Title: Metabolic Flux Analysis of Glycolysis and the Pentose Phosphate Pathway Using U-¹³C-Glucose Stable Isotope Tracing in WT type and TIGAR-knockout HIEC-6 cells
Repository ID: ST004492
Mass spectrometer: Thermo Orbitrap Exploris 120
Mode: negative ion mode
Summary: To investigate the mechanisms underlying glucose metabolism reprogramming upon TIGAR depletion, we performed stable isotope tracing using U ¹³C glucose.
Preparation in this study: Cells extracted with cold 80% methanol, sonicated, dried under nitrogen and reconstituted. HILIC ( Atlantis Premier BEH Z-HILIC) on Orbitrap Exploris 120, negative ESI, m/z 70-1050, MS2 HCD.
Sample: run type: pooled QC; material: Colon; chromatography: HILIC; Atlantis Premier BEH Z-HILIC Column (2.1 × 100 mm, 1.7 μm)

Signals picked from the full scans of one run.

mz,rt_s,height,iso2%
184.961,541,4.1e4,-
144.866,541,2.2e5,-
118.016,541,3.0e4,-
212.075,542,3.3e5,-
146.863,542,1.4e5,-
76.970,542,1.0e5,-
201.906,542,1.3e5,-
208.825,542,1.3e5,-
239.129,542,3.3e4,-
154.947,542,4.0e5,-
118.927,542,2.7e5,-
119.947,542,2.0e5,-
99.926,542,1.7e5,-
73.029,542,2.4e5,-
120.032,543,1.3e5,-
161.914,543,3.1e5,-
205.885,543,7.6e4,-
235.844,543,4.8e4,-
265.148,544,2.3e5,-
311.745,544,3.1e4,-
192.911,544,2.4e5,-
119.947,544,1.9e5,-
76.970,544,1.1e5,-
135.895,544,2.4e5,-
118.927,544,2.4e5,-
100.934,544,6.8e4,-
241.056,545,6.2e4,-
200.859,545,5.7e4,-
240.063,545,4.1e4,-
99.926,545,1.9e5,-
76.970,545,1.1e5,-
271.138,545,4.2e4,-
112.986,545,1.9e5,-
210.821,545,3.9e4,-
318.868,545,3.4e4,-
262.949,545,3.0e4,-
302.985,545,2.9e4,-
234.865,545,2.9e4,-
643.089,545,2.8e4,-
163.840,546,3.3e5,-
367.358,546,3.1e4,-
154.947,546,4.1e5,-
182.964,546,1.1e5,-
183.139,546,4.3e4,-
172.958,546,3.5e5,-
118.927,546,2.7e5,-
119.947,546,1.9e5,-
387.026,546,3.8e4,-
223.021,546,3.4e4,-
73.029,546,2.8e5,-
429.195,546,4.1e4,-
226.025,547,2.8e4,-
116.930,547,1.7e5,-
132.900,547,1.3e5,-
144.866,547,2.2e5,-
120.032,547,1.6e5,-
199.851,547,1.3e5,-
221.155,547,9.4e4,-
309.170,547,4.9e4,-
241.039,547,3.4e4,-
194.940,547,2.7e4,-
112.052,548,1.9e5,-
112.986,548,1.6e5,-
242.176,548,4.2e4,-
101.061,548,2.7e5,-
270.252,548,3.5e4,-
233.155,548,8.9e4,-
378.981,548,4.4e4,-
314.896,548,3.6e4,-
99.926,549,2.0e5,-
176.895,549,1.6e5,-
338.761,549,8.2e4,-
457.226,549,4.3e4,-
297.244,549,4.1e4,-
154.947,549,4.2e5,-
192.856,549,1.4e5,-
265.075,549,5.2e4,-
158.941,549,3.7e4,-
102.064,549,2.8e4,-
163.840,549,3.4e5,-
223.134,549,2.8e4,-
229.922,549,2.8e4,-
167.834,550,1.3e5,-
193.087,550,4.5e4,-
146.035,550,2.8e4,-
76.970,550,1.2e5,-
187.875,550,6.0e4,-
219.175,550,5.6e4,-
404.904,550,5.5e4,-
192.856,551,1.3e5,-
114.949,551,1.2e5,-
144.866,551,2.6e5,-
159.939,551,1.9e5,-
209.823,551,1.9e5,-
176.895,551,1.8e5,-
141.924,551,1.4e5,-
355.158,551,3.1e4,-
194.900,551,2.9e4,-
272.820,551,5.8e4,-
293.180,551,4.2e4,-
317.779,551,3.5e4,-
239.067,551,2.9e4,-
112.986,552,1.9e5,-
210.823,552,3.4e4,-
305.023,552,6.7e4,-
150.042,552,3.7e4,-
337.236,552,3.5e4,-
399.218,552,3.1e4,-
297.153,552,2.9e4,-
94.925,552,6.8e4,-
309.748,552,6.4e4,-
211.919,552,1.1e5,-
425.967,553,3.8e4,-
99.926,553,1.8e5,-
92.928,553,1.2e5,-
378.753,553,2.9e4,-
196.994,554,1.8e5,-
85.029,554,1.0e5,-
261.222,554,3.7e4,-
317.890,554,9.4e4,-
220.914,554,9.2e4,-
316.779,554,7.6e4,-
296.978,554,6.5e4,-
339.200,554,4.6e4,-
159.939,554,1.9e5,-
273.134,554,3.7e4,-
339.761,554,3.6e4,-
218.876,554,3.0e4,-
194.912,554,2.8e4,-
163.840,554,3.4e5,-
119.947,554,2.1e5,-
98.949,554,1.1e5,-
298.130,554,9.6e4,-
240.059,554,9.0e4,-
236.842,554,4.9e4,-
173.957,554,4.7e4,-
134.897,554,4.5e4,-
270.943,554,4.1e4,-
198.158,554,2.9e4,-
281.249,555,2.9e5,-
135.895,555,2.6e5,-
269.249,555,1.4e5,-
249.150,555,6.8e4,-
427.964,555,3.2e4,-
162.842,555,4.2e4,-
194.877,555,3.0e4,-
214.859,555,2.4e5,-
99.926,555,2.0e5,-
201.906,555,1.4e5,-
234.820,555,6.9e4,-
316.890,555,3.9e5,-
190.859,555,2.3e5,-
270.135,555,2.3e5,-
192.856,555,1.3e5,-
417.322,555,5.4e4,-
280.155,555,5.3e4,-
238.072,555,4.7e4,-
225.150,555,3.3e4,-
203.082,556,4.9e4,-
317.285,556,4.6e4,-
242.985,556,4.4e4,-
393.101,556,3.6e4,-
161.914,556,3.2e5,-
120.032,556,1.6e5,-
169.909,556,3.3e4,-
141.017,556,4.3e5,-
256.846,556,2.0e5,-
205.160,556,5.8e4,-
96.009,556,4.9e4,-
86.000,556,4.3e4,-
248.973,556,7.9e4,-
138.911,556,3.4e4,-
643.088,556,3.3e4,-
169.993,557,5.7e4,-
234.981,557,5.0e4,-
294.179,557,4.6e4,-
171.103,557,4.3e4,-
164.839,557,3.4e4,-
239.067,557,3.0e4,-
220.147,557,2.8e4,-
94.981,557,2.6e5,-
227.202,557,1.8e5,-
120.032,557,1.6e5,-
119.017,557,1.5e5,-
84.991,557,9.7e4,-
385.975,557,9.1e4,-
186.877,557,5.9e4,-
173.882,557,4.8e4,-
304.979,558,4.0e5,-
99.926,558,2.2e5,-
224.032,558,1.2e5,-
213.078,558,4.7e4,-
163.840,558,3.8e5,-
255.143,558,3.1e4,-
160.911,558,2.7e4,-
209.155,559,4.0e5,-
192.911,559,2.2e5,-
112.986,559,2.1e5,-
192.856,559,1.6e5,-
257.846,559,5.8e4,-
254.140,559,1.7e5,-
289.897,559,1.1e5,-
428.978,559,3.2e4,-
311.296,559,3.0e4,-
135.895,559,2.5e5,-
317.139,559,7.2e4,-
73.029,560,2.9e5,-
118.927,560,2.9e5,-
121.944,560,8.3e4,-
171.139,560,5.6e4,-
242.221,560,3.9e4,-
141.929,560,3.6e4,-
172.895,560,3.5e4,-
504.263,560,2.8e4,-
174.887,560,5.9e4,-
134.897,560,4.6e4,-
212.137,560,3.7e4,-
255.124,560,3.3e4,-
354.735,560,2.9e4,-
239.913,560,5.5e4,-
314.896,560,2.9e4,-
201.906,561,1.6e5,-
85.004,561,2.2e5,-
192.856,561,1.5e5,-
164.840,561,3.2e4,-
197.994,561,2.9e4,-
135.895,561,2.5e5,-
119.947,561,2.0e5,-
146.863,561,1.8e5,-
299.202,561,3.7e4,-
266.151,561,3.5e4,-
256.961,561,3.0e4,-
155.947,562,6.4e4,-
87.045,562,5.3e4,-
159.939,562,1.9e5,-
236.105,562,1.2e5,-
311.169,562,5.0e4,-
185.155,562,3.9e4,-
257.240,562,3.3e4,-
323.813,562,2.9e4,-
114.934,562,4.3e5,-
101.061,562,2.9e5,-
180.842,562,1.0e5,-
241.145,562,8.7e4,-
223.037,562,8.1e4,-
167.144,562,5.0e4,-
318.868,562,3.0e4,-
178.984,563,9.0e4,-
198.904,563,6.2e4,-
161.936,563,6.1e4,-
170.833,563,3.3e4,-
119.947,563,2.2e5,-
254.961,563,4.1e4,-
148.860,563,4.1e4,-
112.986,563,2.2e5,-
177.903,563,7.8e4,-
166.054,563,6.2e4,-
213.186,563,5.3e4,-
164.840,563,3.8e4,-
218.876,563,3.1e4,-
441.301,563,3.0e4,-
118.927,564,2.7e5,-
171.885,564,1.3e5,-
100.934,564,7.1e4,-
309.175,564,6.4e4,-
271.228,564,5.0e4,-
195.139,564,4.8e4,-
196.869,564,4.1e4,-
348.986,564,3.7e4,-
386.164,564,2.8e4,-
217.878,564,8.7e4,-
98.025,564,5.6e4,-
683.101,564,5.2e4,-
253.145,564,2.2e5,-
293.175,564,2.2e5,-
156.921,564,1.5e5,-
353.070,564,8.1e4,-
221.031,564,4.3e4,-
210.822,564,3.9e4,-
163.840,565,3.8e5,-
196.994,565,1.8e5,-
76.970,565,1.4e5,-
267.233,565,5.9e4,-
301.217,565,3.2e4,-
211.134,565,1.8e5,-
199.851,565,1.2e5,-
478.975,565,9.4e4,-
191.859,565,3.6e4,-
162.931,565,3.4e4,-
299.026,565,3.3e4,-
71.014,565,2.8e4,-
118.927,565,2.6e5,-
119.947,565,2.0e5,-
197.155,565,1.7e5,-
279.233,565,1.1e5,-
353.200,565,3.7e4,-
308.750,565,3.7e4,-
123.902,565,3.6e4,-
194.853,565,3.6e4,-
169.832,565,3.3e4,-
250.145,566,1.3e5,-
162.914,566,4.5e4,-
209.787,566,3.7e4,-
337.206,566,2.9e4,-
115.076,566,3.5e4,-
118.927,566,2.6e5,-
190.859,566,2.4e5,-
192.856,566,1.7e5,-
244.171,566,4.4e4,-
293.003,566,3.1e4,-
141.017,566,4.3e5,-
157.123,566,1.1e5,-
156.944,566,7.3e4,-
125.892,566,3.8e4,-
194.912,566,2.7e4,-
172.958,567,3.8e5,-
144.866,567,2.6e5,-
266.089,567,2.8e4,-
224.028,567,3.3e5,-
243.899,567,1.6e5,-
284.268,567,1.3e5,-
245.895,567,6.9e4,-
160.911,567,3.1e4,-
146.966,568,4.0e5,-
238.913,568,2.7e5,-
119.947,568,2.2e5,-
318.887,568,4.3e4,-
226.830,568,2.7e4,-
114.934,568,4.5e5,-
253.217,568,2.5e5,-
192.856,568,1.4e5,-
199.170,568,1.2e5,-
297.280,568,4.2e4,-
292.892,568,3.9e4,-
164.840,568,3.0e4,-
278.872,568,2.8e4,-
159.939,568,2.0e5,-
241.217,568,1.7e5,-
120.032,568,1.5e5,-
199.851,568,1.1e5,-
235.121,568,3.7e4,-
154.064,568,3.4e4,-
163.840,569,4.0e5,-
165.837,569,3.8e5,-
225.025,569,2.0e5,-
99.926,569,2.0e5,-
216.880,569,9.6e4,-
244.897,569,5.4e4,-
219.875,569,3.7e4,-
293.180,569,3.7e4,-
210.823,569,3.4e4,-
112.052,569,2.0e5,-
176.895,569,1.5e5,-
198.904,569,6.5e4,-
369.065,569,3.9e4,-
73.029,569,2.6e5,-
143.108,569,1.1e5,-
207.882,569,3.5e4,-
142.925,569,1.2e5,-
232.925,569,8.3e4,-
325.184,569,6.3e4,-
189.861,569,4.8e4,-
146.966,570,4.0e5,-
135.895,570,2.6e5,-
115.921,570,1.3e5,-
211.820,570,7.9e4,-
129.056,570,6.8e4,-
269.212,570,5.4e4,-
254.148,570,3.8e4,-
121.016,570,3.3e4,-
133.027,571,3.1e4,-
145.027,571,3.2e4,-
93.021,572,9.4e4,-
120.032,572,1.8e5,-
120.032,573,1.8e5,-
120.032,575,1.7e5,-
93.021,575,9.0e4,-
96.020,575,2.8e4,-
93.021,577,9.2e4,-
135.042,577,3.9e4,-
84.991,577,7.9e4,-
93.021,578,8.7e4,-
120.032,578,1.8e5,-
135.042,579,3.7e4,-
120.032,579,1.7e5,-
135.042,580,3.6e4,-
145.027,582,3.4e4,-
96.020,582,2.9e4,-
93.021,582,8.8e4,-
135.042,583,3.8e4,-
120.032,583,1.7e5,-
84.991,585,7.6e4,-
121.016,585,2.9e4,-
93.021,585,8.3e4,-
96.020,585,3.2e4,-
93.021,587,8.9e4,-
84.991,588,7.6e4,-
135.042,589,3.7e4,-
93.021,589,8.6e4,-
160.038,589,2.8e4,-
93.021,591,8.2e4,-
93.021,592,8.5e4,-
135.043,594,3.7e4,-
145.027,595,2.9e4,-
120.032,596,1.7e5,-
